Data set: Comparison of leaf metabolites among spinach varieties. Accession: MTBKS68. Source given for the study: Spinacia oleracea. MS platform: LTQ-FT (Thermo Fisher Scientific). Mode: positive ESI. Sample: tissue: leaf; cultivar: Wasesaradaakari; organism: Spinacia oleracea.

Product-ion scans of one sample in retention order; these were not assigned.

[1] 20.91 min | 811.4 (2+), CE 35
666.3|155 667.0|36
680.1|450 681.0|209
722.8|92 723.5|57
728.2|68 736.7|999
737.5|296 788.5|219
793.4|86 794.0|50
802.3|30 1065.5|37
1066.6|58 1164.5|56
1165.6|174 1166.5|45
1222.5|87 1223.5|41

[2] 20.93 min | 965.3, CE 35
316.1|182 339.0|695
359.4|106 375.2|579
425.3|332 465.1|173
592.5|56 672.1|168
767.0|101 932.8|999
947.0|313

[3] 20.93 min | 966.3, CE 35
332.1|171 339.2|66
360.4|88 375.0|104
401.2|123 410.4|44
466.1|46 495.2|70
496.3|111 539.3|175
627.3|142 852.6|117
942.0|617 949.3|218
953.6|999

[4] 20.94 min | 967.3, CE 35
339.0|155 476.1|174
526.4|220 645.5|999
671.2|252 719.3|359
741.5|346 799.4|515
805.3|538 891.8|680
935.4|342 949.4|731
950.6|331

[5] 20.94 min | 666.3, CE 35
207.0|172 225.1|363
231.1|100 271.0|104
285.0|130 302.9|314
397.3|85 406.6|136
410.2|85 417.9|225
424.0|637 429.2|85
436.3|155 454.0|100
456.2|616 472.7|185
473.7|188 509.0|226
519.3|257 521.4|180
522.0|85 530.3|677
546.6|99 585.0|529
590.8|258 594.4|111
608.1|156 612.5|206
623.8|389 629.1|202
630.3|90 631.1|104
634.4|641 647.8|999
648.6|809 654.7|472

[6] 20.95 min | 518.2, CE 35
163.2|32 164.2|38
177.2|53 270.0|56
271.1|265 285.2|44
289.0|188 295.4|30
306.3|131 307.0|430
326.3|33 336.8|86
355.7|41 360.0|42
385.3|42 407.3|37
427.6|54 444.8|56
446.6|144 447.2|100
452.0|80 464.4|133
465.3|164 475.6|33
481.4|85 482.4|441
483.1|838 495.8|50
499.6|117 500.6|999

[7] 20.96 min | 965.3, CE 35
333.0|205 335.3|283
339.5|485 465.3|999
469.8|145 500.2|147
513.4|335 536.8|353
764.1|337 846.9|333

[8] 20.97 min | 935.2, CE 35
296.7|97 308.6|92
370.1|110 427.1|102
576.1|120 578.3|45
586.3|242 595.2|397
639.0|62 675.3|129
742.2|99 773.4|141
830.0|361 857.0|374
858.7|999 874.3|448
881.3|273 889.7|167
897.4|58 899.3|193
902.6|461 914.2|853
919.4|964

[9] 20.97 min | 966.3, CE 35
356.3|175 429.1|301
465.4|58 619.1|89
672.1|98 728.5|409
800.0|520 825.5|279
852.5|186 916.9|120
923.3|378 940.1|915
948.4|430 949.8|999
952.0|303

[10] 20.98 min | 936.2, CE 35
285.9|60 310.6|269
334.2|146 375.0|412
419.1|181 466.2|473
529.2|91 669.2|101
673.8|144 687.8|166
721.0|252 738.9|127
795.1|390 805.4|358
888.4|409 907.9|111
918.1|999

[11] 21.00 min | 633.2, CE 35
191.2|328 209.1|149
299.2|63 300.9|66
349.0|68 353.3|71
388.8|228 395.4|158
407.0|98 421.6|135
423.9|53 424.7|113
439.2|122 457.5|90
467.1|102 468.6|62
471.0|74 487.5|91
494.3|57 504.5|77
512.2|69 551.7|109
554.5|221 570.6|145
573.1|128 574.5|82
578.9|58 581.2|172
589.1|68 591.2|61
597.0|625 606.2|97
607.1|212 610.7|257
615.0|999 624.9|87

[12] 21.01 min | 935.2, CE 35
332.7|172 361.4|214
463.1|343 465.2|59
589.1|157 737.2|129
772.2|59 805.3|150
884.5|999 895.5|152
902.7|187 913.6|272
917.0|39

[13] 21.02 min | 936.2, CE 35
271.1|80 286.4|42
300.9|154 332.8|153
333.4|185 334.2|500
345.2|83 361.3|97
375.0|442 433.2|119
466.1|141 534.3|87
617.0|109 740.9|199
814.9|155 892.2|87
895.8|278 898.7|310
899.7|108 904.2|60
918.2|999

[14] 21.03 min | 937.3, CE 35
375.1|147 527.2|178
538.2|147 644.2|204
748.5|263 772.3|217
799.8|729 823.6|41
832.6|54 853.3|292
874.7|999 908.4|71
919.2|677 922.3|529

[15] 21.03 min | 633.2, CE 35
191.2|537 209.1|550
215.3|147 233.3|222
270.9|172 295.1|175
367.1|125 389.0|216
406.8|179 413.4|118
457.2|122 458.7|120
460.9|322 477.2|205
484.3|202 506.0|147
512.1|116 525.1|139
526.5|139 536.4|126
556.6|164 568.7|293
570.6|435 575.4|351
576.6|596 581.4|240
584.9|514 596.8|657
597.5|651 600.0|170
601.3|293 607.6|215
614.5|604 615.3|999
618.3|389 623.2|568

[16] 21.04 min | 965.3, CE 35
339.3|94 383.2|194
682.2|857 799.3|165
846.2|70 899.5|382
904.2|999

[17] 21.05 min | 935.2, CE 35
309.2|379 345.0|488
465.2|439 512.3|138
576.3|619 601.2|89
649.8|382 741.2|999
759.3|203 854.3|456
862.4|668 865.5|500
891.3|540

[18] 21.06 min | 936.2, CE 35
317.9|595 319.2|650
376.4|988 407.3|529
465.0|339 466.3|242
549.2|999 639.6|406
708.1|344 720.7|473
756.1|389 784.2|260
785.9|323 789.2|618
847.5|371

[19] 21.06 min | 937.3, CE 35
310.2|299 409.3|243
445.4|344 620.5|340
671.5|192 761.4|999
767.6|324 801.2|375
849.1|307 905.6|301

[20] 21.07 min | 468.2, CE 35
253.0|92 271.0|43
289.0|999 339.2|65
438.2|36 449.7|50
450.5|492

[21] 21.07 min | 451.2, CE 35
161.3|157 201.5|92
202.2|86 202.9|150
207.1|110 223.1|78
237.3|114 239.3|192
250.0|127 252.6|114
253.2|194 255.2|114
272.1|197 287.4|81
289.1|999 319.8|90
336.1|111 341.4|183
351.8|235 354.2|241
363.3|224 369.1|117
370.1|116 371.1|93
376.0|206 378.9|232
381.0|107 383.1|211
408.8|152 415.3|229
416.4|142 433.1|786
435.1|94 436.4|148
437.1|164 441.7|206

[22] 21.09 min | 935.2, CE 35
362.4|267 375.2|220
438.5|274 465.1|72
596.9|144 605.5|288
621.2|500 670.0|695
677.5|420 697.2|128
851.4|999 854.9|144
876.6|937 886.1|241
895.5|192

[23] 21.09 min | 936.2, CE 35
326.3|736 367.2|573
678.3|752 714.3|600
743.0|207 749.2|245
760.3|697 782.9|670
803.1|566 829.8|356
838.8|999 877.1|997
918.4|518

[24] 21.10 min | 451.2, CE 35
138.5|312 166.2|339
169.2|456 177.3|202
242.9|290 261.3|394
281.2|263 286.2|661
287.3|475 288.5|368
289.2|866 331.1|268
334.0|602 335.5|465
345.1|269 347.3|217
354.9|689 355.7|339
362.1|213 363.2|565
365.4|519 369.3|411
370.0|378 382.2|557
391.4|249 395.9|262
402.5|303 413.3|204
415.2|584 419.2|553
420.9|999 423.9|208
432.5|521 433.3|968
435.2|259 436.2|240

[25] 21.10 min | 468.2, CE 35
253.1|67 289.0|999
339.2|51 449.2|61
450.2|257 450.9|85

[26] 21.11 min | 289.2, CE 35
235.1|65 253.0|999
270.5|74 271.2|261

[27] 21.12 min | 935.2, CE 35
294.1|99 328.2|131
330.2|267 560.4|81
626.4|99 709.5|172
821.3|999 877.4|198
903.5|51

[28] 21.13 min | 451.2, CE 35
145.0|174 177.4|227
213.6|154 214.4|162
283.3|389 286.1|259
289.3|385 293.1|270
294.3|376 296.7|202
301.3|324 329.5|151
330.9|138 339.0|186
341.1|166 344.2|453
353.1|217 370.7|999
373.2|491 384.4|121
385.7|190 387.1|227
392.3|205 405.5|121
406.3|227 407.4|413
415.1|156 420.5|597
421.9|350 430.3|239
433.4|820 434.2|515
435.8|165 436.8|288
440.7|121 445.5|195

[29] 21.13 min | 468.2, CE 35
213.2|36 235.0|41
253.0|51 289.0|999
340.0|30 377.5|51
386.9|43 405.9|41
423.5|73 437.7|117
449.2|59 450.6|585
452.6|31 454.0|33

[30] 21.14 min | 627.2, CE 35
303.3|58 317.2|43
333.1|999 347.2|47
354.3|35 374.9|71
383.2|49 404.0|46
413.3|54 414.1|70
415.2|107 415.9|36
436.0|54 455.5|31
462.0|63 465.2|59
474.2|42 480.3|75
490.4|70 493.7|78
494.9|141 515.7|46
533.3|42 537.6|47
546.3|51 561.1|44
572.9|153 585.2|39
594.2|170 597.2|112
605.3|45 608.2|240
609.2|420 610.2|31

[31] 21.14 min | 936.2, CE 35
629.0|172 692.5|155
730.3|120 817.7|138
875.3|155 886.1|86
892.4|160 903.5|999
908.2|57 908.8|475
910.0|383

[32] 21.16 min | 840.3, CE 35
344.2|135 592.1|999

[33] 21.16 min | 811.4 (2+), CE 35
666.3|101 680.2|424
681.0|142 722.7|83
723.4|41 728.0|82
736.9|999 738.0|58
788.2|148 788.9|59
793.6|92 995.5|35
1065.4|38 1066.3|59
1164.5|68 1165.5|189
1166.5|58 1222.5|56

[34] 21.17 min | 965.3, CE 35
537.1|125 653.8|32
789.4|204 803.4|262
810.6|557 833.1|156
918.1|999 933.5|153

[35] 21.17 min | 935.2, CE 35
475.2|98 506.4|59
565.1|204 613.4|330
661.4|230 674.5|200
692.5|222 741.1|155
799.7|334 854.7|439
895.1|999 917.6|214

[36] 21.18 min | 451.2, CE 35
158.2|239 162.2|71
206.3|75 219.2|111
254.3|121 258.2|90
263.1|189 285.3|114
286.2|145 288.3|226
289.3|315 307.1|75
310.9|380 323.4|203
334.8|110 348.5|189
353.2|137 361.2|275
362.7|361 363.3|100
374.0|212 377.2|135
401.4|159 404.4|104
406.2|80 410.2|320
415.4|151 418.9|93
421.0|116 422.2|319
423.5|606 429.2|237
433.2|999 434.0|232
436.2|439 441.6|364

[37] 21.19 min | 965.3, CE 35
359.2|86 464.8|271
546.5|229 663.2|113
803.1|77 899.7|128
902.5|206 951.4|999

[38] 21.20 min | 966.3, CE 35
320.5|289 376.0|818
467.3|235 621.5|151
635.2|615 659.2|360
682.0|999 740.7|130
771.2|89 891.4|110
894.2|109 916.4|241
918.6|877 922.3|321
934.2|110 939.5|735
948.1|761

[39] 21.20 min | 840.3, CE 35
344.2|158 592.1|999
808.1|37

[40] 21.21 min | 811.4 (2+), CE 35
666.4|132 680.2|326
681.0|143 723.1|113
728.0|73 736.9|999
737.9|45 788.5|143
793.7|104 1066.5|43
1164.5|66 1165.5|150
1166.5|45 1221.9|45
1222.7|44
